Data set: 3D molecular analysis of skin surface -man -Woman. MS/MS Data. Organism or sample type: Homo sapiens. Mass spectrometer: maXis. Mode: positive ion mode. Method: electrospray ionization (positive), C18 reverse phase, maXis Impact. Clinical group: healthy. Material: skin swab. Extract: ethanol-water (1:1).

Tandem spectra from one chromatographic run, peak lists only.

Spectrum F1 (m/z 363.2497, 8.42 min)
m/z	rel_int
158.9632	70
200.1127	62
226.9510	100
246.8674	78
251.1239	96
252.8765	90
292.3410	55
338.7343	67
340.0469	75
348.8940	55

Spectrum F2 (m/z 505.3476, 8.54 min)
m/z	rel_int
184.8913	12
321.2397	10
458.8876	12
463.2597	11
463.3568	14
470.4284	12
480.3224	12
503.3712	11
503.4057	11
505.3454	100

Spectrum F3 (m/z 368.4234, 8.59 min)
m/z	rel_int
127.1024	13
143.8148	16
182.9024	14
185.8916	14
268.3132	14
303.3530	13
327.2288	15
329.2425	26
366.1350	71
368.4250	100

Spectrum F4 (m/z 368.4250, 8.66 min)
m/z	rel_int
93.0543	5
108.8858	8
286.2639	5
324.3309	6
325.3271	5
357.8201	7
366.1390	33
366.2156	6
366.4175	4
368.4227	100

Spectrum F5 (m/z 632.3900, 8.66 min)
m/z	rel_int
226.9528	22
301.2070	22
443.3566	15
498.9036	25
598.3953	100
598.8891	76
598.9042	56
599.3904	25
599.8978	22
630.5228	22

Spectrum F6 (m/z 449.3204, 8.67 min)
m/z	rel_int
158.9611	21
226.9465	18
259.0310	16
261.0145	20
337.2809	25
381.2946	16
434.3506	17
447.2988	16
447.3703	18
449.3226	100

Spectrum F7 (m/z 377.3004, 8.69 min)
m/z	rel_int
97.9319	20
133.8770	40
226.9527	23
250.0798	27
260.8861	30
306.8850	28
311.6733	41
362.2465	25
375.1847	25
377.3035	100

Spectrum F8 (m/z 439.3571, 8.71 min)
m/z	rel_int
149.1164	24
165.1256	27
183.0965	18
233.1902	17
237.2256	19
283.2085	24
296.2748	21
322.3652	23
327.2328	21
439.3622	100

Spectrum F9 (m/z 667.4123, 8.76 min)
m/z	rel_int
158.9639	36
319.9750	53
465.5465	36
516.4640	43
599.4339	100
600.4295	67
621.3975	47
622.4051	70
641.0641	44
655.8585	40

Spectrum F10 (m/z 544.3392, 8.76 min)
m/z	rel_int
169.0747	34
207.1104	35
243.9304	38
315.0878	32
321.2295	34
477.3572	32
510.3409	100
510.8495	65
511.3609	34
512.3516	35

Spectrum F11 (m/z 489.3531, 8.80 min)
m/z	rel_int
157.1021	18
204.0935	13
206.8552	21
233.1165	15
235.7710	17
353.2454	15
447.3217	14
450.0199	14
487.3515	28
489.3522	100

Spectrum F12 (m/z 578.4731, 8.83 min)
m/z	rel_int
254.1031	16
267.0077	18
340.3152	16
342.9492	19
353.2463	16
555.3644	24
559.4762	19
575.4539	14
576.2181	18
578.4760	100

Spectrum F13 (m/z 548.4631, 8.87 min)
m/z	rel_int
121.1007	14
226.8809	10
228.2410	10
298.3472	13
363.2286	13
477.1484	13
479.2419	10
545.4048	12
546.3854	13
548.4649	100

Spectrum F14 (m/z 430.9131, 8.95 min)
m/z	rel_int
156.9199	18
158.9635	19
226.9518	100
228.9555	17
231.1665	18
320.8613	18
365.1458	13
393.3546	14
411.3429	13
429.2260	14

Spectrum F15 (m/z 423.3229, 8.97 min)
m/z	rel_int
81.1130	28
123.1439	24
177.1686	27
284.9253	26
289.9260	28
309.8977	26
396.7294	24
397.2489	24
421.2404	25
423.3221	100

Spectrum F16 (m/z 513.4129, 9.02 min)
m/z	rel_int
209.1145	10
226.9499	11
243.9396	13
307.1119	12
309.9822	13
451.3684	10
467.2099	10
488.2333	9
494.4274	11
513.4118	100

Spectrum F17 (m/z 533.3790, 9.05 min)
m/z	rel_int
128.9580	14
140.9269	15
209.8431	11
223.1220	11
329.0059	11
464.2715	11
517.4817	11
526.9969	10
531.3575	23
533.3809	100

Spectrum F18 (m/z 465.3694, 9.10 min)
m/z	rel_int
171.9413	24
197.9955	13
216.9168	14
327.0741	16
331.2303	19
354.2306	22
445.2245	17
454.4522	22
463.3724	22
465.3643	100

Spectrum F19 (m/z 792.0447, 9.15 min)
m/z	rel_int
622.3552	57
686.4432	52
763.4991	53
771.6611	60
787.4878	52
788.5131	66
789.5667	100
790.0891	57
790.1540	53
792.0363	88

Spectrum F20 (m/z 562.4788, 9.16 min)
m/z	rel_int
212.2081	16
226.9508	41
227.1986	21
295.2165	17
351.1165	20
362.9232	16
559.2302	18
560.3925	21
560.7280	19
562.4809	100

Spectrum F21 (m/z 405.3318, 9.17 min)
m/z	rel_int
151.0643	17
226.9497	26
265.9609	18
336.8244	19
338.1187	24
371.4181	21
389.3077	18
403.2321	24
403.3257	22
405.3303	100

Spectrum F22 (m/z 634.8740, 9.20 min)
m/z	rel_int
111.0794	26
127.0347	25
226.9519	100
227.9578	55
362.9261	39
430.9122	76
498.9146	24
500.3562	31
563.3126	30
569.4039	29

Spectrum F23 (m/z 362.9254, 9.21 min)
m/z	rel_int
157.8765	15
158.9603	12
159.9665	14
226.9501	100
227.9510	14
246.1046	14
289.1640	12
294.8232	14
348.1466	12
361.2810	11

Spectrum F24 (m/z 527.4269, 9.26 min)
m/z	rel_int
134.0428	18
226.9478	19
252.7622	15
274.9125	16
355.9478	18
445.2028	25
508.4927	16
524.0856	15
525.3576	17
527.4253	100

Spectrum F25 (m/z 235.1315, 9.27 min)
m/z	rel_int
92.8643	2
113.0686	13
133.9783	2
135.0540	13
157.9415	13
232.9921	14
233.1098	14
235.1316	100

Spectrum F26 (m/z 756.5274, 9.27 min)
m/z	rel_int
284.2739	18
685.4243	17
712.3898	27
734.4301	19
735.7307	18
752.5482	19
753.4424	18
753.5375	18
755.0185	18
756.5225	100

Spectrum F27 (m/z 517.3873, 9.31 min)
m/z	rel_int
158.9611	21
226.9557	37
233.1137	20
362.8980	28
362.9246	20
379.2104	20
381.2985	24
515.4322	26
515.8435	25
517.3843	100

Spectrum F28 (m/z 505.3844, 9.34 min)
m/z	rel_int
107.9697	35
153.0054	36
165.2018	33
309.1692	27
311.9401	30
364.3858	30
392.0769	29
503.3397	28
503.3795	49
505.3817	100

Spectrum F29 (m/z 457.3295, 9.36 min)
m/z	rel_int
103.9116	18
144.8595	17
191.0444	21
213.8842	21
226.9592	25
254.1372	17
413.3316	16
455.3147	39
455.4064	18
457.3304	100

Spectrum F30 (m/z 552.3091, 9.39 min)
m/z	rel_int
142.9392	62
143.9320	12
327.3949	10
337.0262	9
511.2841	100
512.2799	18
513.2757	25
529.2834	11
550.3806	10
550.6297	15

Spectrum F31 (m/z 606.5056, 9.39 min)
m/z	rel_int
158.9893	39
226.9533	83
291.1040	38
307.0566	43
584.0371	43
602.3995	37
602.9224	34
603.4106	40
603.7637	39
606.5057	100

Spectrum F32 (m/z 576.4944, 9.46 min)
m/z	rel_int
154.8676	9
164.9211	100
210.9260	28
335.8537	23
338.1007	10
356.1509	15
511.2910	24
574.4017	11
574.4386	13
576.4972	62

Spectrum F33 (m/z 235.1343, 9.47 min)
m/z	rel_int
100.0648	19
210.9027	19
212.8844	32
220.0587	19
233.0805	23
235.1318	100

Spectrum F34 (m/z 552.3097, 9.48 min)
m/z	rel_int
142.9373	94
144.9379	23
235.0052	16
298.3477	15
511.2828	100
512.2866	27
513.2667	18
527.1031	17
529.2775	19
550.2872	15

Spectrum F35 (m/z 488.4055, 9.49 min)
m/z	rel_int
161.0159	23
275.1244	22
275.1574	21
278.1667	21
354.8967	27
420.3549	22
448.6964	19
485.3545	17
486.3623	29
488.4027	100

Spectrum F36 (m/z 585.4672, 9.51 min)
m/z	rel_int
243.9205	27
292.0920	25
310.9109	28
469.3927	24
498.9020	25
548.8203	31
582.9966	36
583.4390	28
583.5350	33
585.4703	100

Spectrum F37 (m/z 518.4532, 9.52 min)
m/z	rel_int
191.2364	16
235.1441	14
294.9213	12
326.1802	16
356.0366	11
447.3749	13
515.3685	32
515.4070	18
516.3779	16
518.4476	100

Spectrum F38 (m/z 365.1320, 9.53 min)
m/z	rel_int
75.9230	3
158.9639	7
159.9584	4
226.9498	13
240.0589	3
243.1153	3
245.0401	3
250.0158	3
353.1096	4
365.1353	100

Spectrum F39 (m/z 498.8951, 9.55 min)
m/z	rel_int
158.9639	17
226.9506	100
227.9518	18
241.2295	22
294.9325	20
362.9190	32
430.9098	19
433.3219	16
496.3218	22
497.3022	21

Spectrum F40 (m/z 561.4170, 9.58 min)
m/z	rel_int
319.3071	55
373.0518	29
495.3811	30
497.3677	30
527.5156	50
528.0780	56
544.5048	48
559.3856	39
559.4329	48
561.4116	100

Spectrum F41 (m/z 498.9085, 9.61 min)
m/z	rel_int
158.9644	36
226.9497	97
362.2666	19
362.9281	100
367.0631	18
430.9192	61
437.2401	18
456.8464	18
461.2758	20
496.8123	22

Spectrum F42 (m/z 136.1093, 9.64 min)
m/z	rel_int
108.0607	22
121.0844	48
122.0986	24
123.9668	22
136.1114	100

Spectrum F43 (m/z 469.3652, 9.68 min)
m/z	rel_int
200.9584	15
289.9198	18
370.8091	11
400.8918	21
422.7043	22
432.3215	12
465.2377	9
466.3846	13
467.3737	13
469.3643	100

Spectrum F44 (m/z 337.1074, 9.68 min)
m/z	rel_int
101.9713	10
109.1022	10
111.8889	16
140.1108	10
211.9158	11
226.2161	10
269.9590	9
335.1432	9
335.2110	10
337.1046	100

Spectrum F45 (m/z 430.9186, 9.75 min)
m/z	rel_int
90.9732	16
226.7486	20
226.9513	100
227.9534	16
228.9506	13
428.2453	14
428.3112	14
428.3648	14
429.1612	13
429.3294	30

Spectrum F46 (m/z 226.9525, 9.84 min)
m/z	rel_int
90.9787	8
155.9746	11
158.9642	100
163.9590	8
167.1396	10
175.1536	10
184.9244	8
186.9845	10
204.0288	8
225.1185	10

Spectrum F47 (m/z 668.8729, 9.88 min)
m/z	rel_int
226.9503	100
305.2108	31
362.9259	54
430.9083	33
432.9137	33
647.0942	43
647.4048	48
656.3945	32
666.4670	44
666.9939	31

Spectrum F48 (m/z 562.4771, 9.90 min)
m/z	rel_int
226.9503	100
226.9853	32
279.1524	44
294.8810	43
294.9427	34
362.9310	50
429.3357	35
430.9081	40
526.3154	61
562.4810	50

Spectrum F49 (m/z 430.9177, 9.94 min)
m/z	rel_int
80.9410	8
90.9752	7
158.9661	23
226.9514	100
227.9544	11
233.0831	6
294.9405	19
362.9277	17
363.9301	11
429.3185	7

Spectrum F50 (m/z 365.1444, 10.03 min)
m/z	rel_int
200.0222	73
211.8717	70
243.0943	68
254.0007	89
281.1713	82
291.8981	82
319.2519	84
322.3784	96
356.1615	93
363.2392	100

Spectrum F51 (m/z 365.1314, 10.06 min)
m/z	rel_int
158.9623	17
170.9223	12
174.0879	14
279.3292	12
289.0322	11
290.3228	12
297.1691	12
302.9335	10
325.2836	20
365.1364	100

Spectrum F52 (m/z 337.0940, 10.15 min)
m/z	rel_int
103.9563	74
230.9006	76
294.2016	70
315.8969	89
327.8947	100
334.9093	98
335.1315	59

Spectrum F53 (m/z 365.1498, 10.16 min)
m/z	rel_int
105.0672	59
158.9260	66
158.9712	59
236.9766	94
294.2527	92
334.8582	92
335.8751	87
338.0782	72
362.0682	53
363.2052	100
